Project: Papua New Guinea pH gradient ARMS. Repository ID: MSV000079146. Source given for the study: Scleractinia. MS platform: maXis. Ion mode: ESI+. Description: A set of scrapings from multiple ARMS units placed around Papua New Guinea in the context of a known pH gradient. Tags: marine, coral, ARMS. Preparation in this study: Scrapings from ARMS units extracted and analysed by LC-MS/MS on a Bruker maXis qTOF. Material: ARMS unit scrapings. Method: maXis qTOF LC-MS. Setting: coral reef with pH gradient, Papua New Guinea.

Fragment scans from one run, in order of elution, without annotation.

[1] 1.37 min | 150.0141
strong (>30%): 135.1039
medium (5-30%): 150.0121 136.1023 128.0210 120.0426 111.0107 110.9121 108.0426

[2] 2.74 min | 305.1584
strong (>30%): 305.1554
medium (5-30%): 253.1063 237.9276 236.9064 186.9517 178.9438 162.9477 155.0433 130.9263 107.0848

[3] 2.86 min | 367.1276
strong (>30%): 277.0987 251.0736 233.0693 207.0514
medium (5-30%): 264.9412 259.0919 220.8963 181.0320 163.0273 145.0191

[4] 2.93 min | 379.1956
strong (>30%): 359.9911 308.8919 306.9292 297.9720 290.1194 246.9482 202.9008 186.0578 142.0689 101.9438

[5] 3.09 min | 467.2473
strong (>30%): 467.2418
medium (5-30%): 390.9118 351.4216 346.1104 303.1647 303.0952 246.9668 241.0569 188.9709 96.0766

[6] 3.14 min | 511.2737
strong (>30%): 511.2712
medium (5-30%): 472.1042 453.4725 452.1935 389.8820 311.1837 223.1120 222.1197 118.1034 117.9953

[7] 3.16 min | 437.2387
strong (>30%): 437.2346
medium (5-30%): 435.2776 406.1196 396.2894 246.1417 229.1505 217.0851 121.0609 115.9652 105.0638

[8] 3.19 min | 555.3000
strong (>30%): 555.2961
medium (5-30%): 546.2477 513.1803 455.8653 449.4335 404.8732 380.8643 349.1939 337.8699 120.0796

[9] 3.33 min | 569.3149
strong (>30%): 569.3137
medium (5-30%): 516.9157 436.1750 415.4292 410.8500 396.2261 338.8694 219.0984 200.1038 101.0795

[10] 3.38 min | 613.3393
strong (>30%): 613.3477 233.1295
medium (5-30%): 585.2299 326.9346 314.1787 272.1555 263.1189 237.1183 187.0681 169.1356

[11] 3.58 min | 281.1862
strong (>30%): 281.1862 207.1482 151.0867
medium (5-30%): 209.0922 193.1316 192.1247 152.0928 137.0667 123.0772 121.0346

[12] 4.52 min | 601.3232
strong (>30%): 601.3175
medium (5-30%): 503.2390 450.9333 433.9008 376.8943 367.1863 305.1502 255.0578 185.1116 135.0045

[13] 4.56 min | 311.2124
strong (>30%): 224.1060 194.0965
medium (5-30%): 226.1134 225.1120 224.9405 196.1133 195.0993 181.0891 116.0083 46.0096

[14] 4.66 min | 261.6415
strong (>30%): 254.2071 244.1365 243.0410 213.0961 204.1221 200.1016 177.1095 161.0788 133.1037 126.0474

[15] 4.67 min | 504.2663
strong (>30%): 504.2621
medium (5-30%): 487.2625 486.2447 444.2730 411.0732 391.0743 387.0584 355.3247 230.9171
weak (<5%): 422.2364

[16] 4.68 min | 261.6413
strong (>30%): 223.1561 217.1059 182.0859 176.7835 173.0328 163.9326 121.1013 120.0863 109.1004 107.9662

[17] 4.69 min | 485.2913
strong (>30%): 413.2901 412.2831 337.2527
medium (5-30%): 470.2988 431.2999 430.2918 414.2886 413.2458 408.6991 338.2608

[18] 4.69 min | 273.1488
strong (>30%): 254.2044 253.1308 244.1321 235.1283 231.1395 203.0937 179.1065 119.0866 107.0836 99.9866

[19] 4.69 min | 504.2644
strong (>30%): 504.2613
medium (5-30%): 493.9289 484.2504 478.2777 407.2399 396.3176 333.6837 235.1365 159.1042 125.0614

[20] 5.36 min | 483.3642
strong (>30%): 452.3344 451.3324 281.2581 197.1973
medium (5-30%): 393.2903 367.2742 282.2583 171.0855 153.0732 137.0962

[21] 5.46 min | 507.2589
strong (>30%): 507.2570
medium (5-30%): 479.2914 449.2856 446.2450 273.0453 262.9555 256.9742 223.0278 185.0405 129.0950

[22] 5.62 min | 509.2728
strong (>30%): 509.2682
medium (5-30%): 477.0043 363.2466 352.8157 285.1348 250.8988 224.2013 203.1054 115.0873 104.1075

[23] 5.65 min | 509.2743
strong (>30%): 509.2751
medium (5-30%): 403.1543 347.2156 265.1232 243.0982 232.9295 220.9277 177.0644 151.0724 132.0930

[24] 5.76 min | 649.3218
strong (>30%): 583.2544 581.2540 565.2420 564.2491 563.2493 537.2397
medium (5-30%): 539.2321 535.2574 521.2693 509.2434

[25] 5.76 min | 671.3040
strong (>30%): 671.3007
medium (5-30%): 585.2411 521.2709 513.2999 480.1963 449.0053 446.7940 387.1685 262.9200 175.0392

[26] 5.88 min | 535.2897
strong (>30%): 535.2896
medium (5-30%): 447.2108 421.2420 404.8849 347.1638 346.0597 214.9447 185.0362 158.9640 129.9903

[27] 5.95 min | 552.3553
strong (>30%): 552.3542 252.1424 104.1063
medium (5-30%): 508.3646 317.2060 309.1933 300.9205 240.1993 220.1077 132.1028

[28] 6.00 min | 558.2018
strong (>30%): 558.1963
medium (5-30%): 554.1126 551.1137 542.1148 362.1418 347.8372 335.1240 326.1171 263.9727 262.9229

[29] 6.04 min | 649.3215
strong (>30%): 564.2441 563.2429 537.2280
medium (5-30%): 581.2503 577.2858 565.2462 538.2355 536.2470 535.2466 509.2321

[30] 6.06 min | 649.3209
strong (>30%): 563.2479 537.2322
medium (5-30%): 605.2924 581.2558 565.2438 564.2488 538.2350 535.2508 509.2330 296.1421

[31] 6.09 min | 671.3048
strong (>30%): 671.3033
medium (5-30%): 641.6122 601.2457 601.2174 578.1713 511.1924 439.8886 314.8434 280.0734 258.9577

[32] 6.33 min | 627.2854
strong (>30%): 627.2803 610.2777 609.2661 565.2815 540.2674 538.2615
medium (5-30%): 566.2772 539.2634 329.1738 292.8896

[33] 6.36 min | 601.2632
strong (>30%): 601.2618
medium (5-30%): 440.1959 404.8980 391.8455 362.9389 324.6535 247.1204 241.9295 206.9035 151.0820

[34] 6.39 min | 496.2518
strong (>30%): 496.2489
medium (5-30%): 494.2554 427.2223 412.1860 364.0270 359.0508 271.0496 236.1442 210.1084 186.1090

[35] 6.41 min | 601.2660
strong (>30%): 601.2573
medium (5-30%): 563.0565 507.2296 392.8825 316.1999 298.8903 244.9541 236.1449 221.1561 174.9520

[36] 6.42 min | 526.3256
strong (>30%): 526.3238 452.2968 451.2975 289.1511
medium (5-30%): 524.3994 407.3103 336.8764 300.9203 180.0668 104.1054

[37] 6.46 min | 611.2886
strong (>30%): 611.2871
medium (5-30%): 568.2841 553.2903 538.2614 520.2614 446.0780 408.1885 348.2135 239.1238 107.9973

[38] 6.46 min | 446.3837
strong (>30%): 446.3833
medium (5-30%): 419.1743 416.2659 367.2283 253.1385 172.9753 144.0997 140.1399 128.0662 120.9823

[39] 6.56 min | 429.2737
strong (>30%): 429.2705 290.1715
medium (5-30%): 397.2433 291.1795 272.1269 111.0427
weak (<5%): 398.2428 317.2040 223.0489 158.9565

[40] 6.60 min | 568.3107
strong (>30%): 568.3090
medium (5-30%): 441.2199 440.2249 369.1930 368.2037 349.2581 341.1510 335.2056 265.0680 173.0854

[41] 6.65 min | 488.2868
strong (>30%): 142.1207
medium (5-30%): 418.2422 401.1639 377.2112 293.1444 270.1743 170.1187 144.1259 143.1251 118.0818

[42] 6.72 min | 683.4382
strong (>30%): 683.4325
medium (5-30%): 636.8599 559.3224 530.7867 419.2395 366.8967 277.9184 255.1501 226.9543 177.0881

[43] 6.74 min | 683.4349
strong (>30%): 683.4333 158.9612
medium (5-30%): 520.1659 454.8808 371.2092 333.2115 283.1818 280.8856 263.1562 220.9379

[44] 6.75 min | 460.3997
strong (>30%): 460.4000
medium (5-30%): 394.9086 307.0619 294.9395 279.1937 278.9543 268.9931 236.1447 218.1394 144.1002

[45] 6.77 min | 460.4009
strong (>30%): 460.3981
medium (5-30%): 458.3298 322.8380 236.9498 207.0267 204.1275 190.1440 163.1158 144.1021 105.0640

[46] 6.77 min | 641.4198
strong (>30%): 641.4162 639.4077 549.3566
medium (5-30%): 434.8814 286.1703 247.1173 221.1522 213.1042 199.0947 181.1285

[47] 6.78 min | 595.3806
strong (>30%): 595.3842
medium (5-30%): 537.0499 528.8168 445.2041 371.1862 301.2275 301.1480 256.9047 220.9468 181.0830

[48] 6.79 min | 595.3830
strong (>30%): 595.3821
medium (5-30%): 539.8348 441.8595 427.0713 415.9128 359.2178 330.8906 318.1777 272.9376 159.1169

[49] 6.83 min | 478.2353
strong (>30%): 478.2299
medium (5-30%): 442.2489 433.3081 410.2281 377.2884 296.9046 250.1752 233.0781 169.0554 152.0309

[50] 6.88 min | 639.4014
strong (>30%): 639.3996
medium (5-30%): 622.3887 621.3901 547.3465 486.3037 485.2998 468.2895
weak (<5%): 479.4451 341.2046 243.9333

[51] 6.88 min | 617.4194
strong (>30%): 197.1170 171.1192 159.0825 147.0795 144.0890 143.0881 121.0997 119.0864 109.1000
medium (5-30%): 233.1559

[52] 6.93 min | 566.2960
strong (>30%): 566.2954
medium (5-30%): 466.2346 301.1455 296.9125 293.9126 289.7173 226.9520 221.1339 194.1170 158.9634

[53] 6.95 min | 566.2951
strong (>30%): 566.2891
medium (5-30%): 563.4045 527.3658 505.3027 500.3135 480.2524 414.8491 278.9073 226.9540 158.9666

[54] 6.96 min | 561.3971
strong (>30%): 561.3970
medium (5-30%): 505.3833 463.2546 388.8720 363.1618 358.9378 330.9006 309.0978 288.9250 220.9256

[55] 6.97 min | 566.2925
strong (>30%): 566.2883
medium (5-30%): 563.8564 497.3339 466.1876 317.0729 248.1213 226.9438 223.0837 194.9287 149.0260

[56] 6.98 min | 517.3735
strong (>30%): 517.3698
medium (5-30%): 515.3076 514.3989 402.8601 402.2691 385.1787 341.2023 339.2812 236.1466 134.0943

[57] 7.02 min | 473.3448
strong (>30%): 473.3393
medium (5-30%): 415.2737 412.7998 401.2684 243.1342 200.9549 174.9539 173.0846 152.9487 137.0956

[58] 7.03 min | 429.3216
strong (>30%): 429.3162
medium (5-30%): 361.2636 317.0981 176.9470 175.1118 166.9424 145.0588 131.0855 122.0568 108.0548

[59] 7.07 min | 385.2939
strong (>30%): 385.2894
medium (5-30%): 319.1778 315.1855 280.7028 267.0843 205.0815 204.9248 174.9496 161.0965 133.1015

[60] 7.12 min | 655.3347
strong (>30%): 655.3350 158.9619
medium (5-30%): 463.8575 453.2500 408.1942 385.1902 342.8987 300.9180 214.0009 194.9361

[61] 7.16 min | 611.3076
strong (>30%): 611.3021
medium (5-30%): 609.7849 451.1268 422.8075 295.1508 236.1259 200.9583 158.9709 140.1396 133.0986

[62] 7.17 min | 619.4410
strong (>30%): 619.4357
medium (5-30%): 560.7810 488.2651 321.1820 291.2251 179.1008 133.0940 123.1125 110.1003 109.0992

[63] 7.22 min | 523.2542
strong (>30%): 523.2575
medium (5-30%): 453.1862 410.2150 392.8439 386.8664 304.9115 294.9201 226.1070 220.9328 158.9693

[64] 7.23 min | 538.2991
strong (>30%): 538.3010 338.1893
medium (5-30%): 535.3387 386.4644 351.1511 297.2316 200.9446 183.0655 142.9367 128.9533

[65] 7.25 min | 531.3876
strong (>30%): 531.3835
medium (5-30%): 395.1033 342.2533 333.2195 330.2471 292.9270 214.9185 162.1162 158.9616 141.1386

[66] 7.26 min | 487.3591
strong (>30%): 487.3594
medium (5-30%): 485.3384 413.1869 381.1844 371.8890 300.9208 292.9134 283.1322 217.1299 173.0542

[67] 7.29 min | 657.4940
strong (>30%): 657.4926
medium (5-30%): 631.5937 554.8752 516.2077 454.8547 385.1895 376.3160 367.1835 229.1214 135.0812

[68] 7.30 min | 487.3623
strong (>30%): 487.3604
medium (5-30%): 484.2813 419.1905 385.1690 371.2591 367.1933 343.1405 311.2962 221.1184 200.9496

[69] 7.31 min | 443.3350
strong (>30%): 443.3334
medium (5-30%): 367.1719 358.2263 351.1535 316.2210 297.2271 255.1818 194.9352 190.0150 168.9368

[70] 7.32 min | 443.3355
strong (>30%): 443.3340
medium (5-30%): 418.3185 406.4449 317.2195 307.8957 291.1609 261.1338 243.9486 188.0393 186.0930

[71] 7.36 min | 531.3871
strong (>30%): 531.3858
medium (5-30%): 529.3517 483.3877 411.1810 401.2535 353.2821 190.9267 185.0140 152.0300 140.1421

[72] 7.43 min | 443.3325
strong (>30%): 443.3364
medium (5-30%): 403.2263 375.2009 335.1985 319.1053 220.9352 215.0497 203.1139 158.9615 147.1186

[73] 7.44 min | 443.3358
strong (>30%): 443.3303
medium (5-30%): 441.2872 413.2017 379.1541 377.2266 338.2693 317.2056 301.1411 186.9439 152.1455

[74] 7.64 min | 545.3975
strong (>30%): 545.3992
medium (5-30%): 543.3270 475.2579 419.2028 375.1346 344.2290 174.9388 135.0023 123.1216 112.0492

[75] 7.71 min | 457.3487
strong (>30%): 457.3495
medium (5-30%): 455.3193 437.3788 387.1528 292.8931 274.9112 261.1277 225.0785 132.9868 131.0522

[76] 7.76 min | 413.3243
strong (>30%): 413.3250
medium (5-30%): 365.2717 331.2185 313.2119 313.0976 299.1986 205.0076 200.9502 144.9351 135.0558

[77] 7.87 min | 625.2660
strong (>30%): 625.2675 538.2524
medium (5-30%): 566.2484 565.2506 539.2643 537.2423 523.2692 521.2568 477.2603 350.2213

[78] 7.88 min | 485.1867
strong (>30%): 349.2120
medium (5-30%): 446.4020 350.2083 347.2043 322.2163 319.1036 300.0992 296.1543 251.0941 107.9684

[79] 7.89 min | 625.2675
strong (>30%): 625.2664 565.2412 538.2587
medium (5-30%): 582.2704 566.2457 495.2708 493.2753 466.2348 404.9305 350.2231

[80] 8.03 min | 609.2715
strong (>30%): 609.2676 593.2620 591.2689 559.2310 200.9537
medium (5-30%): 533.3607 521.2592 336.9152 329.1939 226.9482

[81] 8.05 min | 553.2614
strong (>30%): 553.2546
medium (5-30%): 550.6313 479.2523 360.8822 319.0934 262.9205 257.1338 220.9352 168.9415 129.9852

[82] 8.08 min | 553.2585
strong (>30%): 553.2568
medium (5-30%): 551.2454 550.6194 550.3300 529.2003 466.8986 351.1790 217.0821 161.0959 158.9584

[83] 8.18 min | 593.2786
strong (>30%): 593.2771
medium (5-30%): 591.2669 534.2560 533.2609 533.1706 531.3890 461.2032 349.2403 304.2584 226.9555

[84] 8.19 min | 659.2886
strong (>30%): 659.2897
medium (5-30%): 616.4167 573.2411 549.0687 385.1940 358.2013 356.1852 271.1234 195.0583 161.0817

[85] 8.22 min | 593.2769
strong (>30%): 593.2793
medium (5-30%): 591.2563 531.2469 485.2250 391.3230 391.1577 386.9064 327.1372 251.0632 226.9547

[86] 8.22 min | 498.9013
strong (>30%): 226.9522 158.9633
medium (5-30%): 497.2803 496.8011 414.2678 363.0728 362.9110 294.9310 227.9602 171.0573

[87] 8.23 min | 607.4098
strong (>30%): 607.4091 200.9531
medium (5-30%): 515.3486 510.3105 446.9079 336.9280 244.1487 176.9403 158.9643 151.0360

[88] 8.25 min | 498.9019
strong (>30%): 226.9510 158.9634
medium (5-30%): 497.3196 439.2278 402.8783 365.1376 301.1343 294.9318 138.0135 135.0485

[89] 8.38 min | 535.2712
strong (>30%): 535.2661
medium (5-30%): 533.3681 533.2521 509.2690 508.2906 507.2622 488.2339 459.2235 194.9318 166.0617

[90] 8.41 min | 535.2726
strong (>30%): 535.2676
medium (5-30%): 508.2702 467.1493 463.2817 403.8098 333.1500 264.9611 262.9225 208.0361 197.9704

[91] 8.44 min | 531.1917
strong (>30%): 328.2285 327.2228
medium (5-30%): 529.4283 335.1548 327.1187 280.2594 243.9462 191.9268 187.0967 167.1105

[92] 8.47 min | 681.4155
strong (>30%): 633.1526 589.1741 585.8408 527.3146 406.9143 381.2453 380.8995 351.2015 200.9498 161.0808

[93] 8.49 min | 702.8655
strong (>30%): 362.9355 226.9499
medium (5-30%): 700.3925 635.2677 528.5003 434.8626 315.8951 294.9344 233.1385 158.9627

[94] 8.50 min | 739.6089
strong (>30%): 381.2978
medium (5-30%): 699.2266 424.9124 384.7997 383.3073 382.3046 226.9639 225.1207 206.9445 158.9651

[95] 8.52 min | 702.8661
strong (>30%): 362.9261 226.9528
medium (5-30%): 699.0911 667.4016 635.2375 430.9611 430.9250 360.8437 265.1472 158.9595

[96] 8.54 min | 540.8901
strong (>30%): 200.9514
medium (5-30%): 482.0388 355.1416 353.0855 308.9176 226.9487 209.0742 200.9797 158.9725 150.1348

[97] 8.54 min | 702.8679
strong (>30%): 226.9501
medium (5-30%): 699.9523 699.3312 588.6408 437.9038 347.2831 304.9080 226.9769 184.0714 158.9647

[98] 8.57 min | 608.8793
strong (>30%): 336.9237 200.9496
medium (5-30%): 531.3925 446.8942 425.1898 268.9444 251.1888 202.9862 158.9639 145.0738

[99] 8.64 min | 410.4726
strong (>30%): 410.4694
medium (5-30%): 335.1837 208.9269 201.1247 167.1001 140.9541

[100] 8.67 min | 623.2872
strong (>30%): 623.2839 606.2781 605.2742 545.2562
medium (5-30%): 591.2495 574.2579 546.2570 263.1317 200.9478 158.9637

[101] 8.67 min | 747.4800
strong (>30%): 385.2306
medium (5-30%): 472.9131 410.4753 401.9317 387.2410 386.2388 338.9305 336.9228 226.9487 200.9523

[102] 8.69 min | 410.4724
strong (>30%): 410.4691
medium (5-30%): 371.2408 335.1332 242.2768 236.9105 214.2568 208.9416 186.2198 158.9616 158.1872

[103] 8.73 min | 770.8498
strong (>30%): 430.9075 226.9489
medium (5-30%): 634.8840 505.0635 424.8951 410.4645 362.9277 319.1874 244.9577 216.9218

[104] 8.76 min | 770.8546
strong (>30%): 430.9190 362.9262 226.9509
medium (5-30%): 410.4761 393.9458 385.2331 363.9354 342.8912 336.9251 158.9680

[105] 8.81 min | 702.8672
strong (>30%): 362.9305 226.9523 158.9627
medium (5-30%): 656.8232 654.8405 461.0100 423.1365 375.9449 228.9584 221.0831

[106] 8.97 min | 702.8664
strong (>30%): 226.9489
medium (5-30%): 671.1528 569.3199 465.2011 430.9057 363.9314 362.9267 294.9270 262.9231 227.9560

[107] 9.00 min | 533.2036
strong (>30%): 329.2407
medium (5-30%): 397.2344 393.8146 330.2475 235.1371 200.9500 189.0811 158.9625 147.9430 123.9403

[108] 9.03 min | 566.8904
strong (>30%): 226.9495
medium (5-30%): 467.3381 434.1827 319.1474 298.9038 294.9429 291.9155 290.0144 265.9627 158.9643

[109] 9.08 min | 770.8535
strong (>30%): 362.9272 226.9509
medium (5-30%): 635.2816 432.9009 430.9134 413.2692 409.3218 362.8429 336.9226 184.0723

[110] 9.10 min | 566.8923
strong (>30%): 226.9516
medium (5-30%): 565.3495 532.8651 532.3644 390.8765 240.1587 224.1500 200.9504 183.1185 158.9623

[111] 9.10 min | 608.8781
strong (>30%): 200.9514
medium (5-30%): 607.2131 460.2401 393.3396 336.9251 271.9812 265.9704 243.9548 172.1098 158.9632

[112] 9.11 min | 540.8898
strong (>30%): 200.9508
medium (5-30%): 514.9134 296.1641 242.9428 226.9528 202.9546 158.9606 135.1178 132.9633 129.9831

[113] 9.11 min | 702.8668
strong (>30%): 362.9247 226.9510
medium (5-30%): 669.9492 488.3668 430.9220 362.9612 336.9157 288.9137 249.1485 158.9578

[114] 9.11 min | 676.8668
strong (>30%): 336.9237 200.9506
medium (5-30%): 438.5049 378.9258 362.9347 338.9392 288.9611 270.9516 226.9503 158.9644

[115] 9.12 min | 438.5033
strong (>30%): 438.5023
medium (5-30%): 399.2468 371.1628 270.3262 173.0745 150.9277
weak (<5%): 379.7585 242.2698 215.2593 186.2179

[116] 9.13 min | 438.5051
strong (>30%): 438.5025
medium (5-30%): 436.2350 214.2510 212.0949
weak (<5%): 434.2752 416.3036 245.0792 242.2769 184.8821 120.0039

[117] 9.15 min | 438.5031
strong (>30%): 438.5038
medium (5-30%): 371.1687
weak (<5%): 434.1516 405.2042 381.2203 270.3226 268.2993 266.7988 215.2576 186.2243

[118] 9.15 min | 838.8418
strong (>30%): 498.8972 430.9145 362.9272 226.9520
medium (5-30%): 773.3884 505.3508 432.9622 379.2566 294.9428 158.9608
